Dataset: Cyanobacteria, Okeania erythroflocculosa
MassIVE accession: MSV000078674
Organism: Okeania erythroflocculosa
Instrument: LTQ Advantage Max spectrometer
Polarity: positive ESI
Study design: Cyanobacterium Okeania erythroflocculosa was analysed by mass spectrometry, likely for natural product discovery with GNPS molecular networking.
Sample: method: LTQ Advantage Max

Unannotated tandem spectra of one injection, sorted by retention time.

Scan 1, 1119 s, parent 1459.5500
1400.7799 999
1116.4896 872
1230.6357 798
629.5060 735
674.0673 485
1231.6641 410
710.3537 390
734.2716 350
1389.2030 344
770.1970 336
672.8256 245
1429.0587 207
1232.4224 183
1098.5170 168
1117.7362 151
1390.1448 148
1314.7506 144
1148.2208 93
640.3859 89
1200.1959 69
1117.1194 53

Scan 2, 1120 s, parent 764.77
497.1318 999
496.0724 731
479.2731 182
690.4904 122
684.1259 112
478.0692 79
693.4133 66
685.5620 41

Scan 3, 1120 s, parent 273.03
255.2780 999
213.1242 505
236.0954 270
247.7474 205
101.0444 192
175.1013 167
230.7343 138
217.0257 128
117.1128 127
205.2199 115
203.2486 114
223.2547 93
245.2936 84
254.0843 66
112.8446 66
228.9982 57
237.2493 42
178.7898 41

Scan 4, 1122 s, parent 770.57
673.4967 999
710.5052 496
674.4885 209
711.5275 134
613.4728 129

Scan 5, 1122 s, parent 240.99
223.0679 999
185.1308 554
199.0577 284
205.1725 162
132.9713 134
119.1179 126
181.0821 62
115.0776 54
157.1990 51
109.0366 45
190.9830 42

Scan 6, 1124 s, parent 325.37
307.2469 999
289.1309 720
310.2867 270
234.2953 247
149.1783 237
275.3257 229
199.2214 173
251.3002 164
222.9579 132
186.8196 117
119.0096 89
284.1455 85
217.1761 76
173.9690 68
265.0710 65
171.1073 48

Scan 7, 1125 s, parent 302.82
285.2447 999
257.2419 237
166.8300 211
135.1131 203
233.1023 201
203.0808 177
215.2602 161
126.9211 131
229.0794 123
267.3129 123
216.8976 119
232.1884 111
189.1892 108
231.1604 100
271.1298 96
266.0674 94
147.1211 91
154.9057 85
258.1299 81
173.0295 80
205.1669 67
123.0096 65

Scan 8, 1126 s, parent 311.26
293.2870 999
279.3433 258
254.9892 233
142.8855 157
240.7754 135
282.9310 108
246.9013 88
256.0816 86
134.9703 81
296.1453 73
182.9681 72
175.0716 69
181.0346 69
173.0316 64
269.1739 61
153.0575 59
257.2489 54
174.2011 51
215.2173 49
227.2234 42

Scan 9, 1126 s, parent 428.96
293.1736 999
332.1664 534
344.3318 290
139.9586 165
218.0718 154
411.4190 116
309.3865 81
368.3427 76
288.1944 72
316.1307 68
410.3220 63
412.4294 61
370.0501 57
303.3229 47

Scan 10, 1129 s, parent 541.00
522.5417 999
479.4425 775
513.9597 627
523.3811 626
323.1703 603
379.2804 531
394.2805 436
404.7595 426
399.4880 359
505.5009 337
249.1421 275
385.4297 268
268.0755 250
445.3949 249
405.4503 247
314.3246 233
293.0959 223
456.9845 210
538.1206 206
347.0030 202
336.0050 198
354.9722 191

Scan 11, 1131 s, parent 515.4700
203.0598 999
259.1245 778
185.0887 451
204.2048 112
353.3340 106
497.3887 105
379.3543 77
473.9431 61
446.7928 58
313.2862 55
260.1624 51
241.1551 50
354.3405 49
501.4141 43

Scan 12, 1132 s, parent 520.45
236.1276 999
502.3448 484
503.3604 131
237.1761 103
290.2577 99
399.3871 55
304.3082 42

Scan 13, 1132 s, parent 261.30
243.1853 999
147.1247 597
84.9466 550
112.9795 449
161.1133 310
203.1514 210
215.2655 183
225.2407 150
199.1806 145
205.2606 142
169.0190 137
173.1053 98
109.0080 95
201.0961 92
187.0835 92
175.1346 74
177.0184 67
136.9334 65
233.2211 64
183.2321 59
133.1685 56
178.9012 56

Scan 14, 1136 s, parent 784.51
687.4900 999
710.4805 313
688.4932 230
724.5355 149
711.5186 118
613.4795 118
725.5188 62
673.5289 57

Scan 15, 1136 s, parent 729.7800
575.3019 999
576.2774 390
669.4803 377
289.1875 229
637.1621 212
651.1608 201
670.5303 198
559.5419 172
712.4030 168
469.5135 167
501.2780 130
505.2279 116
671.8090 111
407.3508 104
632.7584 98
483.0952 94
711.4960 92
463.0378 92
331.2559 90
448.3027 89
451.1540 77
351.3570 75

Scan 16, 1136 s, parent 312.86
204.8323 999
294.2192 664
268.3152 580
148.9546 369
177.0663 344
257.1921 291
90.8682 159
275.2164 153
237.9265 90
109.0621 88
122.9753 85
245.0302 79
304.2205 68
242.7761 65
256.1532 57
102.0760 51
97.0962 51
145.1350 50
296.1935 45

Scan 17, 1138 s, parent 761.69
488.5856 999
483.3206 808
624.7028 772
582.9662 620
717.6146 581
743.3334 463
580.3262 415
625.4550 401
702.5276 359
637.5336 317
731.7837 312
685.6836 310
664.7308 310
729.6288 308
703.3403 296
464.2582 293
608.4498 262
470.2665 254
507.5164 246
646.6270 246
715.2753 228
604.7489 217

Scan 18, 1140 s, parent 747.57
689.3535 999
730.9626 593
394.2155 314
728.4788 298
446.2027 254
711.3611 243
651.4191 243
474.4858 213
683.4176 212
396.9676 167
548.4487 158
619.5358 148
546.7201 145
334.3581 141
729.2709 141
730.2794 139
326.9961 130
626.5847 109
654.2570 108
499.7296 97
391.0665 90
374.3112 74

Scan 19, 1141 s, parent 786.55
688.5205 999
711.5458 282
689.5016 247
687.6514 223
725.5491 197
712.5323 81
614.5446 79
726.5183 62
710.5956 41

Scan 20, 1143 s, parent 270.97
157.9703 999
161.1694 789
225.1410 618
253.2590 558
163.1405 454
148.9691 432
158.8679 431
187.1348 363
257.1215 288
261.2506 287
182.9862 260
123.1372 233
239.0766 185
203.1664 181
175.1920 164
229.1637 158
186.2220 150
168.9554 94
234.9950 91
135.0305 72
243.1022 71
109.0821 62

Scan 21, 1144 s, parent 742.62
681.5324 999
682.4797 235
680.7319 111

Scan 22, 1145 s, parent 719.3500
282.1456 999
464.2362 308
523.8073 299
283.2094 210
525.1874 149
465.3078 118
254.0430 72
659.6462 57

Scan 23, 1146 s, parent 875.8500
740.5458 999
400.7433 386
651.5825 304
619.4791 285
738.9681 278
774.3774 267
669.2645 250
844.1846 208
701.6905 190
839.2212 188
641.4882 184
597.2375 177
567.4343 170
858.2255 163
606.4429 159
857.3923 145
614.7915 144
515.3899 140
713.1500 131
759.7306 131
812.7787 120
581.4437 113

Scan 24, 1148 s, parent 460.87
285.2602 999
442.3753 872
417.1694 534
267.2681 462
443.3158 344
430.3617 278
201.1503 200
433.4789 189
441.7319 181
431.4466 181
425.3554 171
236.1825 145
237.2556 130
133.8354 114
375.0157 112
381.2696 102
359.0917 100
289.2697 100
230.8542 97
211.1812 83
434.1457 81
349.1281 80

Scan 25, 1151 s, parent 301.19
283.2175 999
255.1054 948
230.9953 414
245.2144 363
240.2247 309
203.0913 303
273.1060 260
227.1295 240
241.2569 206
186.9713 173
177.0539 168
189.1424 167
190.9761 166
257.1747 160
159.1708 160
173.1300 152
193.0202 139
215.1269 136
120.9651 127
146.9798 101
201.1967 100
199.2499 99

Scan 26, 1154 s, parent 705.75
585.6154 999
645.6093 559
646.5665 298
586.7450 255
687.3051 161
239.3015 149
495.2626 112
625.4874 100
631.4980 99
521.2834 50
597.6605 43
570.5294 43
688.3744 41

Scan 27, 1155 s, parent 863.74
727.6458 999
726.4180 417
827.5702 248
828.4475 226
710.5109 157
834.0525 152
550.6741 143
381.2346 135
551.5975 126
845.8234 121
469.3010 106
768.3201 101
592.0942 89
846.5123 89
744.2230 80
831.1096 80
757.1565 73
832.3280 66
555.6945 64
548.8923 64
803.8605 62
655.3185 55

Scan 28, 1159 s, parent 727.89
668.5048 999
603.4719 166
631.3124 102

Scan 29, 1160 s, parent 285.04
87.9557 999
102.0388 309
267.0661 100
240.2528 98
88.9673 55

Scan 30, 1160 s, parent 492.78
474.3309 999
399.1301 535
464.6613 315
348.2138 310
456.4311 301
318.1334 289
379.3793 260
361.3440 190
466.4055 188
448.2620 179
479.4236 171
158.8751 170
478.4776 169
460.2833 152
446.3044 151
209.0583 144
245.0473 136
454.1591 127
431.4910 126
380.2071 113
434.0753 106
208.0443 93

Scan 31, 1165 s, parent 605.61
529.4043 999
530.4398 792
587.3030 621
437.4449 593
393.3754 468
583.1691 326
585.2919 312
561.2406 309
500.3878 305
501.5346 287
562.9110 241
547.3636 193
544.4268 186
546.2976 180
570.2421 174
562.0132 157
567.1816 151
545.3931 143
469.2368 135
517.5183 127
522.4287 104
499.3844 100

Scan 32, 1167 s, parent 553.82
535.5150 999
509.4886 739
524.9431 684
483.4105 464
494.5607 456
521.3723 375
510.6022 356
422.2730 292
536.3438 287
478.8232 271
507.3230 242
281.2098 230
327.1446 218
517.4054 212
495.3393 200
397.1325 198
522.4872 194
516.0475 191
325.0964 187
525.8278 186
512.6110 170
287.0771 169

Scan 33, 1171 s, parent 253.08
235.2187 999
225.1361 602
195.0564 163
207.0934 98
163.2061 81
139.0962 57
123.0686 57
109.0575 46
191.1608 46
125.1250 41

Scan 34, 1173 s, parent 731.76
714.3687 999
713.2202 999
671.6135 570
702.5463 397
607.5305 396
634.2247 390
591.0933 377
699.6995 374
563.0804 365
559.4355 328
270.9130 325
659.8629 293
576.0299 290
656.5962 272
670.5790 271
437.4336 264
700.4708 244
503.9923 237
455.4636 234
448.4160 219
583.4834 215
403.4596 190

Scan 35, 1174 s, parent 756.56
695.5802 999
696.4946 242
694.9302 164

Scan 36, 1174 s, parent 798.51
701.4689 999
710.5068 388
702.5292 307
711.5996 128
613.5478 114

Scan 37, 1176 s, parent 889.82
754.5916 999
845.5171 227
871.5984 146
787.4286 117
872.4744 92
851.7725 79
661.3480 73
768.5206 67
829.8357 67
733.5682 66
489.3722 64
830.8038 60
666.5808 60
829.1938 59
715.5048 57
753.4684 55
755.7462 52
808.7272 52
651.2638 51
537.1197 44
852.8059 42

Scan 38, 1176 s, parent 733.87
479.1832 999
539.0873 680
478.0949 452
537.6909 214
538.3170 209
602.5077 110
715.6798 90
673.5010 87
716.2914 71
689.3959 56
675.9998 51
701.4612 42
717.5831 41
614.8701 40

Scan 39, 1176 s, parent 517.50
349.4326 999
473.5551 883
419.5104 305
402.9822 300
499.5082 282
417.4333 259
494.8290 202
348.8099 197
448.5271 195
268.1480 176
307.1071 164
291.1971 163
474.4736 143
429.4604 134
305.1833 126
502.2867 122
472.1497 120
501.5869 111
488.3571 101
333.1540 90
347.2892 84
500.5658 79

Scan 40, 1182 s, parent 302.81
285.2176 999
267.2153 899
153.1703 635
198.9341 428
147.0900 401
203.1899 400
219.0310 392
189.2316 366
224.9061 356
211.0841 346
145.1645 273
201.1075 233
109.0845 224
177.1692 223
207.0589 215
284.2872 189
126.0560 172
195.2166 101
134.8529 88
133.1138 80
193.0288 68
216.9509 50

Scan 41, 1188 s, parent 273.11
215.1416 999
199.1807 461
217.1439 439
158.9089 335
130.0200 248
181.1313 241
227.2251 194
242.8228 114
231.1115 97
140.9306 61
177.1035 61
205.0088 40

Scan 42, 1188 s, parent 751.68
721.6854 999
710.4187 687
478.2328 286
385.7760 273
711.4398 214
722.6476 80
450.3979 76
479.2514 51
691.7528 49
355.8434 41

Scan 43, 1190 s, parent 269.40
213.2194 999
184.8676 961
237.0532 651
173.1958 522
227.1632 409
134.9741 407
201.2405 369
147.1648 332
175.1666 301
255.1783 293
144.9885 260
120.9355 243
250.9898 243
177.0008 200
122.8918 187
200.0906 182
157.1181 169
109.1260 155
160.8818 134
102.0941 130
124.0695 104
97.0785 99

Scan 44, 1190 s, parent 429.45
293.2530 999
140.1539 140
414.3233 114
344.2413 109
411.4490 100
415.3222 78
261.2302 49

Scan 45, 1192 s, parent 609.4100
591.2609 999
531.3297 240
592.3927 213
559.2673 110
577.2676 79
532.3605 60
563.3908 43

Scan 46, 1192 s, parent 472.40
236.1241 999
454.4461 405
311.2006 159
455.5200 112
237.2199 106
144.0959 73

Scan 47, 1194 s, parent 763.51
687.2629 999
659.3825 649
716.9973 512
703.1555 367
688.4209 330
744.9314 310
704.8977 222
658.5360 210
686.1862 205
621.0017 199
735.1145 196
586.3511 162
704.2670 159
731.0920 155
337.3735 149
736.1906 138
621.6547 131
622.6552 131
664.7754 127
283.0339 126
577.0663 125
720.5651 118

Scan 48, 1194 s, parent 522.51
236.1129 999
504.3708 520
505.5226 137
237.2206 95

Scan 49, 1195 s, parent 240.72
185.1602 999
199.2059 721
171.1588 541
156.9119 421
159.1259 363
222.2625 312
213.0648 284
145.1853 245
198.2501 225
226.2093 183
109.1341 138
233.0394 114
133.0372 107
210.2032 84
197.0081 74
161.1532 63
113.1311 58
183.9936 56
183.1423 56
128.9042 47
170.1706 47
158.0902 47

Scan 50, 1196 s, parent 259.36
241.1553 999
175.1330 921
171.1214 516
201.1120 377
203.0047 235
159.1462 205
244.1367 184
157.1090 176
184.9691 162
145.1385 160
215.0905 131
173.0652 125
119.0061 109
161.0576 93
213.1615 79
84.9520 74
163.0359 64
199.0767 63
122.8657 48
133.1752 43

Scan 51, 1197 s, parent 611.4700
593.2297 999
533.3763 184
594.2838 117
561.4014 78
579.3708 74
532.5834 49

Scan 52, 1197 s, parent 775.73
757.3982 999
717.3319 726
756.7218 478
715.1355 432
758.5099 418
716.4597 392
661.2574 379
497.4574 337
646.2272 276
687.1266 263
560.0897 258
732.2551 233
547.6373 220
760.6910 213
283.0414 210
602.8855 199
515.5187 175
443.4598 175
737.1132 169
604.3348 165
677.3003 146
697.4232 140

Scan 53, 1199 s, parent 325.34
301.6975 999
289.2465 853
307.2500 846
295.1247 469
295.8090 412
308.0075 363
315.8372 308
270.9274 249
211.2596 241
257.9877 233
275.2210 199
149.1445 189
196.9702 166
269.3345 164
278.9657 131
208.9903 109
233.2583 102
258.7962 101
310.0583 87
177.1150 79
173.1892 79
219.2453 75

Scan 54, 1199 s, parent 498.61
236.1588 999
480.4021 396
481.3707 105
484.3147 76
237.2144 74
443.3096 44

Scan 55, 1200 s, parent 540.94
532.2748 999
523.2004 920
526.9965 798
522.1996 711
385.9913 642
503.5386 531
496.4503 452
298.3123 412
524.5389 401
387.4438 344
508.5021 320
483.4050 255
497.5016 232
520.3671 220
513.1140 205
364.9907 198
502.7918 181
367.6801 178
485.2214 178
509.6048 161
510.2256 158
457.2037 143

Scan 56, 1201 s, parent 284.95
87.9283 999
102.0186 265
267.1833 133
240.1933 127
270.9356 96
89.0212 75
177.1600 71
121.1277 61

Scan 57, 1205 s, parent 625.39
538.3383 999
607.2727 879
565.2933 666
581.3231 514
566.3342 252
539.3066 245
521.3446 233
608.2743 209
537.5370 168
582.3759 114
597.2921 97
552.3524 84
522.2633 68

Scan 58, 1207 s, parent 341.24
322.7019 999
296.2831 784
304.8083 684
247.9736 659
145.1657 385
260.0050 381
270.0011 360
101.8745 298
332.0471 290
214.1049 284
150.8258 225
281.9199 202
158.0182 199
224.0352 198
189.0719 193
273.0037 188
115.8800 186
237.0845 176
135.1594 162
107.1228 160
220.9897 160
111.0631 140

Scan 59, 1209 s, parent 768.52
708.5159 999
709.5497 394
694.4922 273
695.5884 139
344.2786 53

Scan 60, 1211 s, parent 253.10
235.0876 999
225.1894 649
108.9747 94
110.8885 94
119.1110 83
207.1245 73
94.8607 71
229.8263 67
175.2058 63
179.0811 57
98.9419 53
137.0901 48
181.1857 48
149.1543 47
123.0500 45

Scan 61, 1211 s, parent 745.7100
727.6106 999
393.3553 518
651.3689 485
714.4207 462
489.3036 454
701.4032 437
594.4540 380
443.8170 367
645.0526 352
567.4008 290
531.3253 282
589.5215 270
466.5089 265
583.4914 254
672.8313 251
313.3540 235
702.8228 233
658.2902 229
437.9631 218
613.3434 218
520.3481 216
709.5365 215

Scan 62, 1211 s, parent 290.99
179.0851 999
273.1765 687
259.2140 681
177.0726 469
120.8970 401
262.2427 389
135.0468 381
235.0712 377
231.0547 357
175.1781 339
149.1104 321
282.9534 306
163.1143 274
227.0709 238
217.0819 217
189.1450 201
249.1776 196
185.2013 170
232.2457 157
241.2023 142
234.2360 139
143.1814 136

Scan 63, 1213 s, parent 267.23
235.1537 999
217.0775 214
197.0625 209
183.1391 129
145.1235 96
225.0714 79
169.1343 56
157.0558 52
